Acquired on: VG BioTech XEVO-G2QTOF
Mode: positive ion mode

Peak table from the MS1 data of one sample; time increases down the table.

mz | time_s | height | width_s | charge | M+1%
881.589 | 730 | 4.4e2 | 1 | 1 | 38
400.200 | 730 | 4.3e2 | 1 | - | -
196.063 | 731 | 8.5e2 | 5 | - | -
407.306 | 731 | 4.1e2 | 1 | - | -
259.169 | 731 | 5.4e2 | 2 | - | -
234.020 | 731 | 5.6e2 | 2 | - | -
881.598 | 731 | 4.7e2 | 2 | - | -
837.563 | 731 | 3.5e2 | 2 | 1 | 55
925.619 | 732 | 5.0e2 | 1 | - | -
407.297 | 732 | 8.7e2 | 7 | - | -
234.962 | 732 | 4.6e2 | 1 | - | -
259.164 | 732 | 3.6e2 | 1 | - | -
338.342 | 732 | 6.9e2 | 2 | - | -
362.236 | 733 | 3.5e2 | 1 | - | -
400.197 | 733 | 4.6e2 | 2 | - | -
400.191 | 734 | 4.5e2 | 1 | - | -
102.128 | 734 | 7.8e2 | 4 | - | -
259.169 | 735 | 6.0e2 | 11 | - | -
101.071 | 735 | 3.6e2 | 1 | - | -
400.199 | 735 | 4.6e2 | 2 | - | -
85.076 | 736 | 4.5e2 | 3 | - | -
234.966 | 736 | 3.5e2 | 1 | - | -
279.089 | 736 | 6.0e2 | 1 | - | -
407.290 | 736 | 4.4e2 | 1 | - | -
234.023 | 737 | 4.1e2 | 0 | - | -
144.979 | 738 | 4.2e2 | 1 | - | -
234.024 | 738 | 4.1e2 | 1 | - | -
234.963 | 738 | 4.0e2 | 2 | - | -
400.195 | 739 | 5.1e2 | 2 | - | -
259.165 | 739 | 4.5e2 | 1 | - | -
400.193 | 739 | 4.0e2 | 1 | - | -
85.076 | 740 | 4.1e2 | 3 | - | -
400.198 | 740 | 4.6e2 | 1 | - | -
234.019 | 740 | 3.9e2 | 1 | - | -
236.963 | 740 | 3.9e2 | 1 | - | -
190.957 | 741 | 1.0e3 | 7 | - | -
361.244 | 741 | 5.8e2 | 1 | - | -
400.192 | 741 | 4.1e2 | 1 | - | -
407.305 | 742 | 6.4e2 | 1 | - | -
234.966 | 742 | 3.9e2 | 1 | - | -
763.512 | 742 | 3.5e2 | 2 | - | -
144.981 | 742 | 7.1e2 | 2 | - | -
338.338 | 742 | 4.7e2 | 1 | - | -
85.077 | 743 | 4.6e2 | 3 | - | -
708.501 | 743 | 4.1e2 | 1 | - | -
196.064 | 743 | 1.0e3 | 7 | - | -
708.512 | 743 | 5.1e2 | 3 | - | -
407.301 | 745 | 6.6e2 | 1 | - | -
234.019 | 745 | 4.5e2 | 3 | - | -
85.076 | 746 | 4.6e2 | 5 | - | -
361.245 | 746 | 1.0e3 | 0 | - | -
149.931 | 746 | 9.8e2 | 18 | - | -
259.171 | 747 | 6.4e2 | 2 | - | -
338.341 | 747 | 4.3e2 | 1 | - | -
102.131 | 747 | 3.8e2 | 0 | - | -
400.196 | 747 | 5.7e2 | 5 | - | -
407.297 | 747 | 7.1e2 | 5 | - | -
234.963 | 747 | 3.6e2 | 3 | - | -
236.963 | 749 | 4.2e2 | 3 | - | -
648.542 | 750 | 5.0e2 | 3 | 1 | 49
144.984 | 750 | 7.0e2 | 1 | - | -
259.173 | 750 | 5.4e2 | 1 | 1 | 17
234.024 | 751 | 3.7e2 | 1 | - | -
407.304 | 751 | 8.2e2 | 1 | - | -
190.957 | 751 | 9.0e2 | 6 | - | -
338.345 | 751 | 4.1e2 | 3 | 1 | 28
641.439 | 751 | 3.9e2 | 2 | - | -
407.296 | 752 | 6.5e2 | 2 | 1 | 18
400.203 | 752 | 5.3e2 | 1 | - | -
101.072 | 752 | 3.7e2 | 3 | - | -
259.169 | 752 | 6.2e2 | 3 | - | -
400.195 | 752 | 4.2e2 | 2 | - | -
130.158 | 752 | 3.6e2 | 1 | - | -
362.247 | 753 | 3.9e2 | 1 | - | -
234.965 | 753 | 3.7e2 | 1 | - | -
367.376 | 753 | 4.3e2 | 1 | - | -
88.076 | 753 | 3.8e2 | 1 | - | -
145.984 | 754 | 6.3e2 | 2 | - | -
85.077 | 754 | 4.4e2 | 2 | - | -
188.960 | 754 | 7.1e2 | 1 | - | -
400.198 | 754 | 3.9e2 | 1 | - | -
407.299 | 755 | 5.7e2 | 2 | - | -
259.171 | 755 | 4.1e2 | 1 | - | -
103.958 | 755 | 1.0e3 | 1 | - | -
234.013 | 755 | 9.3e2 | 1 | - | -
190.985 | 755 | 5.6e2 | 1 | - | -
101.071 | 755 | 4.6e2 | 1 | - | -
605.522 | 755 | 3.7e2 | 1 | - | -
103.956 | 755 | 8.3e2 | 2 | - | -
105.953 | 755 | 4.5e2 | 2 | - | -
361.237 | 755 | 7.9e2 | 1 | - | -
204.020 | 755 | 7.7e2 | 4 | - | -
597.411 | 755 | 8.8e2 | 2 | - | -
604.521 | 755 | 6.8e2 | 1 | - | -
399.186 | 755 | 5.3e2 | 1 | - | -
204.018 | 755 | 5.3e2 | 2 | - | -
188.958 | 756 | 7.0e2 | 3 | - | -
581.433 | 756 | 4.0e2 | 2 | - | -
190.957 | 756 | 7.4e2 | 3 | - | -
605.515 | 756 | 4.5e2 | 1 | - | -
407.296 | 756 | 4.4e2 | 1 | - | -
259.167 | 756 | 4.0e2 | 1 | - | -
604.514 | 757 | 9.6e2 | 3 | - | -
361.237 | 757 | 9.2e2 | 7 | - | -
407.301 | 757 | 4.6e2 | 2 | - | -
399.193 | 758 | 1.0e3 | 2 | - | -
340.357 | 758 | 7.4e2 | 3 | - | -
340.364 | 758 | 5.0e2 | 1 | - | -
103.958 | 759 | 3.9e2 | 1 | - | -
190.958 | 759 | 7.2e2 | 3 | - | -
234.017 | 759 | 6.0e2 | 2 | - | -
196.064 | 759 | 8.8e2 | 4 | - | -
259.166 | 759 | 4.7e2 | 1 | - | -
259.169 | 759 | 5.5e2 | 2 | - | -
149.928 | 760 | 4.1e2 | 1 | - | -
190.961 | 760 | 7.5e2 | 1 | - | -
361.231 | 760 | 5.7e2 | 1 | 1 | 31
234.016 | 760 | 5.5e2 | 1 | - | -
149.931 | 761 | 8.7e2 | 4 | - | -
560.483 | 761 | 5.8e2 | 0 | 1 | 25
88.076 | 761 | 5.5e2 | 1 | - | -
234.019 | 761 | 6.4e2 | 2 | - | -
190.958 | 761 | 6.9e2 | 1 | - | -
234.010 | 761 | 3.7e2 | 1 | - | -
537.412 | 761 | 5.5e2 | 1 | - | -
400.192 | 762 | 6.9e2 | 1 | 1 | 36
190.956 | 762 | 7.8e2 | 2 | - | -
236.963 | 762 | 4.3e2 | 2 | - | -
401.197 | 762 | 4.2e2 | 1 | - | -
259.169 | 763 | 4.4e2 | 1 | - | -
537.410 | 763 | 5.0e2 | 1 | - | -
85.077 | 763 | 4.1e2 | 4 | - | -
190.991 | 763 | 4.0e2 | 2 | - | -
401.192 | 764 | 4.8e2 | 2 | - | -
105.954 | 764 | 5.2e2 | 3 | - | -
85.076 | 764 | 4.5e2 | 2 | - | -
383.220 | 764 | 8.1e2 | 2 | - | -
149.933 | 764 | 6.4e2 | 1 | - | -
553.394 | 764 | 4.8e2 | 1 | - | -
188.958 | 764 | 9.3e2 | 7 | - | -
407.297 | 764 | 5.2e2 | 1 | - | -
147.931 | 765 | 8.4e2 | 3 | - | -
190.957 | 765 | 9.3e2 | 3 | - | -
232.014 | 765 | 8.4e2 | 4 | - | -
259.172 | 765 | 4.0e2 | 1 | - | -
122.925 | 765 | 4.1e2 | 3 | - | -
149.930 | 765 | 8.3e2 | 2 | - | -
204.019 | 765 | 6.6e2 | 1 | - | -
88.076 | 765 | 7.1e2 | 1 | - | -
101.070 | 765 | 3.9e2 | 2 | - | -
286.909 | 766 | 7.1e2 | 1 | - | -
407.301 | 766 | 6.5e2 | 1 | - | -
182.028 | 766 | 4.0e2 | 1 | - | -
969.580 | 766 | 3.8e2 | 1 | - | -
285.908 | 766 | 3.5e2 | 1 | - | -
145.984 | 766 | 9.1e2 | 1 | - | -
180.004 | 766 | 6.5e2 | 1 | - | -
226.013 | 766 | 9.8e2 | 1 | - | -
165.991 | 766 | 9.6e2 | 1 | - | -
175.119 | 766 | 8.8e2 | 1 | - | -
147.952 | 766 | 8.3e2 | 1 | - | -
183.966 | 766 | 7.1e2 | 1 | - | -
207.017 | 766 | 6.6e2 | 1 | - | -
172.987 | 766 | 6.0e2 | 1 | - | -
279.088 | 766 | 5.9e2 | 0 | - | -
183.008 | 766 | 5.5e2 | 1 | - | -
200.033 | 766 | 5.2e2 | 0 | - | -
181.014 | 766 | 4.9e2 | 1 | - | -
486.816 | 766 | 4.4e2 | 1 | 1 | 50
783.568 | 766 | 4.0e2 | 2 | - | -
169.005 | 766 | 3.8e2 | 1 | - | -
114.017 | 766 | 1.0e3 | 1 | - | -
138.981 | 766 | 1.0e3 | 1 | - | -
100.957 | 766 | 9.8e2 | 1 | - | -
399.045 | 766 | 9.5e2 | 1 | - | -
354.933 | 766 | 8.9e2 | 2 | - | -
99.512 | 766 | 8.6e2 | 1 | - | -
91.008 | 766 | 8.6e2 | 1 | - | -
293.011 | 766 | 8.3e2 | 1 | - | -
132.531 | 766 | 7.6e2 | 1 | - | -
295.891 | 766 | 7.4e2 | 1 | - | -
167.012 | 766 | 7.4e2 | 2 | - | -
447.042 | 766 | 5.7e2 | 1 | - | -
85.077 | 766 | 4.9e2 | 1 | - | -
392.041 | 766 | 4.9e2 | 1 | - | -
92.504 | 766 | 4.5e2 | 1 | - | -
167.987 | 766 | 4.5e2 | 1 | - | -
186.020 | 766 | 4.0e2 | 1 | - | -
991.542 | 766 | 3.7e2 | 1 | - | -
202.997 | 766 | 7.5e2 | 1 | - | -
167.523 | 766 | 6.8e2 | 1 | - | -
127.040 | 766 | 6.4e2 | 1 | - | -
295.005 | 766 | 6.1e2 | 1 | - | -
341.900 | 766 | 5.8e2 | 1 | - | -
106.087 | 766 | 5.4e2 | 1 | - | -
188.040 | 766 | 4.7e2 | 1 | - | -
147.077 | 766 | 4.6e2 | 1 | - | -
756.557 | 766 | 8.5e2 | 1 | 1 | 60
758.574 | 766 | 8.3e2 | 1 | 1 | 31
279.003 | 766 | 6.8e2 | 1 | - | -
